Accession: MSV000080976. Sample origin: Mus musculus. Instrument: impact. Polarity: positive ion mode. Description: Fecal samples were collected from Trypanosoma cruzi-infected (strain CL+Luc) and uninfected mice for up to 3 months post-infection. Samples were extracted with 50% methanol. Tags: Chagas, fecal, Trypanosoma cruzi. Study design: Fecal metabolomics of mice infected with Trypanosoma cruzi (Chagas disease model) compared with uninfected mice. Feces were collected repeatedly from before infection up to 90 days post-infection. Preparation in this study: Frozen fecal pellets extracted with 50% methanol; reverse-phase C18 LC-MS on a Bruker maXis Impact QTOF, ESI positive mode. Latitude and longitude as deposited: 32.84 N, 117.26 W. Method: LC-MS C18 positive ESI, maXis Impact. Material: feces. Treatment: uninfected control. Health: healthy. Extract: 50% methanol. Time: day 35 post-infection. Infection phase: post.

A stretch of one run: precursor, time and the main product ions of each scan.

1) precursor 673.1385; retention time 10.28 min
mz_array = { 117.096, 157.127, 175.138, 233.178, 389.253, 405.248, 409.269, 446.286, 447.295, 463.290, 505.336, 563.377, 621.418, 671.440 };
intensity_array = { 100.0, 48.8, 70.7, 37.3, 56.4, 38.1, 44.2, 48.4, 75.0, 36.5, 62.6, 57.1, 54.5, 95.6 };

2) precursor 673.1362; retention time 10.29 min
mz_array = { 117.095, 157.127, 175.137, 389.254, 417.266, 438.288, 446.286, 447.294, 467.313, 475.310, 504.330, 505.335, 563.376, 671.442 };
intensity_array = { 100.0, 48.2, 67.6, 80.7, 50.5, 51.8, 54.4, 87.4, 44.6, 51.0, 47.9, 80.3, 61.4, 65.6 };

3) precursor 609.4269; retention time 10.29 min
mz_array = { 117.096, 175.138, 313.201, 371.242, 380.249, 389.254, 409.270, 409.772, 438.293, 447.295, 467.309, 496.330, 505.336, 563.379 };
intensity_array = { 40.4, 35.6, 33.6, 32.6, 43.2, 86.1, 50.7, 28.2, 65.0, 100.0, 43.3, 35.0, 94.9, 78.4 };

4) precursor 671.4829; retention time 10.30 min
mz_array = { 117.095, 175.137, 389.254, 409.268, 446.286, 447.295, 475.310, 504.330, 505.334, 563.377, 621.419, 637.412, 668.117, 668.448 };
intensity_array = { 100.0, 67.7, 65.6, 52.8, 64.3, 80.9, 52.2, 48.4, 96.4, 60.2, 81.3, 46.5, 52.2, 80.1 };

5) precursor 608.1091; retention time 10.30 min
mz_array = { 117.095, 175.137, 186.128, 331.211, 380.249, 389.254, 409.271, 438.292, 447.295, 448.297, 467.313, 496.331, 505.337, 563.376 };
intensity_array = { 48.9, 43.1, 27.3, 36.1, 47.4, 82.8, 49.7, 48.5, 100.0, 27.5, 45.1, 32.7, 90.3, 67.1 };

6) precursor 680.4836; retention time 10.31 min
mz_array = { 115.080, 117.096, 175.137, 389.252, 391.232, 438.292, 439.283, 447.296, 468.302, 505.337, 563.378, 565.355, 621.418, 624.425 };
intensity_array = { 41.0, 100.0, 74.4, 65.2, 45.6, 51.8, 49.7, 67.2, 40.3, 76.1, 58.9, 41.2, 43.4, 49.3 };

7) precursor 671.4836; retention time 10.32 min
mz_array = { 117.096, 175.137, 389.253, 405.250, 409.270, 438.294, 446.288, 447.295, 505.335, 521.330, 563.378, 621.420, 637.414, 668.448 };
intensity_array = { 72.4, 44.7, 75.2, 38.0, 39.6, 47.1, 60.4, 100.0, 90.8, 40.6, 65.1, 69.2, 49.8, 42.6 };

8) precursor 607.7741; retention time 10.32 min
mz_array = { 117.096, 175.136, 313.201, 331.213, 380.251, 389.253, 409.269, 438.291, 447.295, 448.299, 467.313, 496.332, 505.336, 563.378 };
intensity_array = { 48.0, 40.5, 33.9, 35.2, 36.1, 90.1, 48.6, 58.9, 100.0, 27.9, 42.9, 33.7, 77.1, 76.6 };

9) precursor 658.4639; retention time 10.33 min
mz_array = { 117.096, 175.137, 389.254, 395.255, 409.270, 419.263, 424.274, 438.290, 447.295, 482.315, 505.334, 511.340, 563.375, 621.421 };
intensity_array = { 74.2, 54.8, 70.2, 45.4, 47.2, 39.7, 49.2, 40.0, 100.0, 38.6, 57.6, 42.0, 56.4, 60.8 };

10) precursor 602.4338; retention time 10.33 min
mz_array = { 117.096, 175.138, 331.212, 371.243, 380.248, 389.253, 409.270, 409.771, 438.291, 447.295, 448.297, 467.313, 505.338, 563.378 };
intensity_array = { 57.9, 35.6, 27.4, 28.7, 50.0, 70.1, 66.1, 28.5, 58.6, 100.0, 28.1, 44.9, 70.6, 52.7 };

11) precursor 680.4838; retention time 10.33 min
mz_array = { 117.096, 175.137, 389.254, 439.279, 447.293, 449.275, 467.313, 468.304, 505.338, 563.377, 621.418, 658.114, 658.448, 658.782 };
intensity_array = { 55.7, 33.4, 43.2, 33.1, 58.9, 32.7, 37.1, 33.2, 57.6, 38.4, 45.9, 82.9, 100.0, 48.4 };

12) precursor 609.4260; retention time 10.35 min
mz_array = { 117.096, 175.137, 313.202, 331.213, 380.248, 389.252, 409.271, 438.290, 438.793, 447.294, 467.311, 496.331, 505.335, 563.376 };
intensity_array = { 42.3, 32.4, 32.4, 34.4, 36.7, 82.0, 53.2, 46.9, 27.3, 100.0, 46.5, 35.9, 85.5, 77.0 };

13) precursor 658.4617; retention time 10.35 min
mz_array = { 117.095, 175.137, 389.252, 395.253, 409.271, 419.263, 424.275, 447.294, 453.296, 482.318, 505.336, 563.378, 621.419, 651.430 };
intensity_array = { 60.5, 65.9, 75.1, 50.5, 52.2, 55.4, 51.2, 100.0, 57.6, 56.6, 77.2, 65.4, 80.1, 59.2 };

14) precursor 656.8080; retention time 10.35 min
mz_array = { 117.096, 157.126, 175.137, 389.254, 419.263, 424.275, 447.294, 453.297, 482.317, 505.337, 563.379, 593.388, 621.417, 651.431 };
intensity_array = { 73.0, 67.9, 80.0, 80.9, 62.4, 63.7, 100.0, 74.7, 70.0, 98.0, 75.0, 58.8, 93.9, 73.7 };

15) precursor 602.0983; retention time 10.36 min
mz_array = { 117.096, 175.138, 313.200, 351.228, 371.245, 380.247, 389.252, 409.269, 438.290, 438.793, 447.294, 467.312, 505.336, 563.376 };
intensity_array = { 40.4, 35.7, 32.8, 31.4, 31.0, 44.5, 76.8, 69.1, 53.1, 37.7, 100.0, 44.3, 70.1, 49.6 };

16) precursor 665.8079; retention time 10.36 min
mz_array = { 117.095, 175.137, 389.255, 405.248, 409.269, 446.289, 447.294, 505.336, 563.376, 662.950, 663.200, 663.450, 663.702, 663.954 };
intensity_array = { 34.5, 29.7, 27.7, 22.9, 26.0, 22.0, 42.2, 32.7, 25.3, 65.8, 93.6, 100.0, 57.5, 22.4 };

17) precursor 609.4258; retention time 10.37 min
mz_array = { 117.096, 175.136, 313.202, 371.244, 380.250, 389.254, 409.271, 438.290, 447.296, 448.298, 467.311, 505.337, 525.355, 563.376 };
intensity_array = { 45.5, 29.2, 28.2, 29.8, 41.3, 71.7, 42.4, 45.0, 100.0, 25.6, 40.4, 76.9, 26.1, 74.0 };

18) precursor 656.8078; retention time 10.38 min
mz_array = { 117.096, 175.137, 389.253, 395.254, 419.262, 424.275, 438.291, 447.297, 453.296, 477.303, 505.336, 563.376, 621.420, 651.428 };
intensity_array = { 99.7, 81.9, 99.2, 67.2, 76.7, 77.0, 61.5, 100.0, 67.0, 80.2, 98.6, 95.4, 93.9, 81.8 };

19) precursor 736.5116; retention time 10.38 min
mz_array = { 99.086, 117.096, 133.091, 157.126, 175.136, 389.253, 425.263, 447.296, 454.287, 505.335, 563.378, 621.419, 679.461, 711.458 };
intensity_array = { 96.4, 99.7, 84.3, 85.5, 94.3, 79.2, 71.5, 89.9, 80.7, 82.5, 84.2, 100.0, 72.6, 71.8 };

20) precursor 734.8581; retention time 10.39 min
mz_array = { 99.086, 117.096, 157.127, 175.136, 389.252, 447.296, 505.338, 621.418, 731.150, 731.490, 731.823, 732.157, 732.494, 732.742 };
intensity_array = { 35.4, 56.2, 40.0, 41.5, 37.2, 41.2, 32.2, 34.7, 70.4, 100.0, 52.3, 45.2, 51.3, 32.2 };

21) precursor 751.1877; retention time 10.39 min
mz_array = { 99.086, 117.096, 157.124, 175.136, 389.244, 438.288, 447.287, 476.306, 505.331, 534.339, 563.371, 621.410, 679.459, 737.500 };
intensity_array = { 50.4, 72.8, 45.7, 58.6, 59.8, 46.9, 79.1, 41.3, 100.0, 50.9, 71.6, 73.6, 79.5, 63.9 };

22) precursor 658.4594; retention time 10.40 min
mz_array = { 117.096, 380.250, 389.254, 395.253, 419.264, 424.275, 447.294, 453.296, 477.306, 482.318, 505.336, 563.378, 621.419, 651.430 };
intensity_array = { 77.7, 51.3, 70.6, 52.2, 59.5, 48.2, 100.0, 62.1, 49.7, 54.9, 76.2, 68.8, 64.7, 56.1 };

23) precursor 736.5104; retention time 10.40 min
mz_array = { 99.086, 117.096, 157.126, 175.138, 389.252, 409.267, 447.294, 454.286, 467.312, 505.337, 512.326, 563.378, 621.421, 679.460 };
intensity_array = { 68.2, 93.6, 62.3, 93.2, 75.9, 71.8, 87.7, 75.0, 59.9, 78.2, 80.8, 100.0, 79.7, 80.0 };

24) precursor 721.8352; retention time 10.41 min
mz_array = { 87.049, 99.086, 117.096, 133.091, 157.127, 175.137, 403.254, 446.285, 447.294, 490.316, 505.338, 548.357, 621.417, 679.464 };
intensity_array = { 59.5, 70.0, 91.9, 70.8, 86.1, 86.6, 66.1, 64.0, 100.0, 58.4, 74.6, 65.8, 66.1, 77.9 };

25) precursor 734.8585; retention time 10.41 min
mz_array = { 117.096, 175.137, 425.266, 447.297, 483.306, 505.339, 512.327, 563.377, 621.421, 679.463, 731.155, 731.487, 731.821, 732.492 };
intensity_array = { 62.7, 58.0, 40.4, 47.5, 37.6, 39.5, 37.2, 42.2, 41.4, 45.3, 97.1, 100.0, 68.9, 36.0 };

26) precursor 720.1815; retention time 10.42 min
mz_array = { 117.096, 175.137, 389.254, 409.268, 447.296, 548.355, 563.377, 621.420, 667.426, 679.460, 716.481, 716.813, 717.148, 717.483 };
intensity_array = { 56.5, 42.6, 33.8, 33.8, 43.6, 34.8, 39.6, 35.4, 36.0, 42.6, 83.8, 100.0, 80.3, 47.3 };

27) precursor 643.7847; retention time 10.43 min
mz_array = { 117.096, 375.238, 389.253, 409.269, 431.280, 433.280, 447.293, 489.322, 505.335, 563.378, 621.419, 640.932, 641.182, 641.433 };
intensity_array = { 80.2, 58.5, 74.9, 56.8, 68.6, 71.9, 85.4, 55.9, 72.7, 63.7, 74.1, 80.0, 100.0, 85.0 };

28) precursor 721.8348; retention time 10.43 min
mz_array = { 117.096, 133.091, 175.136, 389.251, 403.250, 432.271, 447.296, 461.293, 505.337, 519.336, 548.356, 563.377, 621.417, 679.458 };
intensity_array = { 100.0, 57.7, 84.2, 59.8, 51.3, 60.8, 89.2, 55.9, 72.0, 55.0, 56.7, 72.0, 71.4, 64.6 };

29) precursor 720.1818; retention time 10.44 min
mz_array = { 99.086, 117.096, 175.138, 438.287, 447.295, 490.315, 505.335, 563.377, 621.417, 679.461, 716.478, 716.810, 717.150, 717.477 };
intensity_array = { 34.4, 54.4, 40.2, 37.8, 50.1, 42.7, 41.8, 40.8, 38.4, 45.8, 98.9, 100.0, 79.2, 43.0 };

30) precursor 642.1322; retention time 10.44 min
mz_array = { 117.096, 175.136, 389.254, 431.282, 433.279, 447.295, 460.304, 491.319, 505.335, 563.376, 607.404, 621.418, 638.670, 638.920 };
intensity_array = { 87.9, 54.4, 70.1, 65.1, 66.6, 100.0, 59.9, 63.3, 93.0, 70.9, 56.0, 81.4, 71.4, 76.7 };
